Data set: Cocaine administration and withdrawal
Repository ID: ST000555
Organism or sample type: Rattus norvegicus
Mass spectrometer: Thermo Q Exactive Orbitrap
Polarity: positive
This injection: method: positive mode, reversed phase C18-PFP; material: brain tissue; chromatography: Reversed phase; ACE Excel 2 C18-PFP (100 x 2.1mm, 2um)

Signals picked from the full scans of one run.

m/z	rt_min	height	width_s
778.6	3.09	5.8e4	4
697.1	3.09	5.3e4	4
749.2	3.09	5.1e4	2
838.2	3.09	4.5e4	2
931.6	3.09	4.4e4	4
232.1	3.09	4.4e4	3
856.4	3.09	4.1e4	5
273.2	3.09	4.1e4	4
575.1	3.09	3.9e4	7
547.7	3.09	3.8e4	3
535.9	3.09	3.4e4	2
629.7	3.09	3.3e4	3
591.7	3.10	1.4e5	4
741.9	3.10	1.0e5	5
737.6	3.10	7.1e4	6
578.4	3.10	7.1e4	5
957.8	3.10	5.6e4	2
821.6	3.10	5.4e4	4
724.2	3.10	4.2e4	4
820.3	3.10	3.9e4	6
999.3	3.10	3.3e4	4
348.3	3.11	6.9e4	2
750.1	3.11	5.7e4	2
702.6	3.11	5.5e4	4
891.9	3.11	3.9e4	6
411.3	3.11	3.9e4	3
616.6	3.11	1.0e5	3
787.7	3.11	7.0e4	1
650.3	3.11	6.8e4	4
774.5	3.11	6.2e4	4
817.9	3.11	5.2e4	2
681.1	3.11	5.1e4	3
866.3	3.11	4.7e4	6
645.1	3.11	4.6e4	5
803.6	3.11	4.6e4	3
646.0	3.11	4.0e4	2
772.6	3.11	3.9e4	3
620.7	3.11	3.8e4	5
507.9	3.11	3.6e4	3
782.2	3.11	3.5e4	3
764.2	3.11	3.4e4	4
371.2	3.11	3.3e4	5
924.4	3.11	3.2e4	2
774.1	3.12	7.4e4	4
275.1	3.12	6.5e4	2
621.3	3.12	5.6e4	3
610.8	3.12	4.7e4	5
853.6	3.12	4.5e4	2
613.8	3.12	4.3e4	2
766.2	3.12	4.2e4	6
619.7	3.12	4.1e4	3
846.6	3.12	3.8e4	9
954.9	3.12	3.7e4	3
973.5	3.12	3.5e4	4
711.5	3.13	9.7e4	2
829.0	3.13	9.1e4	3
817.4	3.13	7.4e4	5
536.7	3.13	7.1e4	1
818.8	3.13	5.6e4	2
877.9	3.13	5.0e4	5
675.0	3.13	4.9e4	6
998.1	3.13	4.2e4	3
725.0	3.13	3.6e4	2
868.1	3.13	3.3e4	4
631.5	3.13	3.3e4	2
827.3	3.13	1.4e5	2
830.6	3.13	6.2e4	4
746.0	3.13	5.0e4	3
879.1	3.13	4.7e4	2
642.5	3.13	4.5e4	6
817.0	3.13	4.3e4	6
850.6	3.13	4.2e4	4
695.9	3.13	4.1e4	2
874.2	3.13	3.8e4	3
833.5	3.13	3.7e4	3
628.8	3.13	3.6e4	5
857.9	3.13	3.3e4	3
961.9	3.13	3.2e4	3
600.5	3.13	3.1e4	4
855.9	3.14	6.1e4	6
829.6	3.14	5.5e4	6
737.9	3.14	4.7e4	6
784.5	3.14	4.1e4	6
753.9	3.14	3.9e4	2
695.2	3.14	3.6e4	2
449.6	3.15	1.3e5	2
798.8	3.15	1.3e5	2
378.1	3.15	8.5e4	3
732.0	3.15	8.2e4	5
659.2	3.15	7.9e4	4
822.5	3.15	7.6e4	5
173.0	3.15	5.5e4	29
533.1	3.15	5.2e4	1
841.7	3.15	5.2e4	8
652.2	3.15	4.8e4	4
968.8	3.15	4.6e4	4
831.3	3.15	4.4e4	7
922.0	3.15	4.3e4	3
882.3	3.15	4.1e4	5
936.9	3.15	4.1e4	6
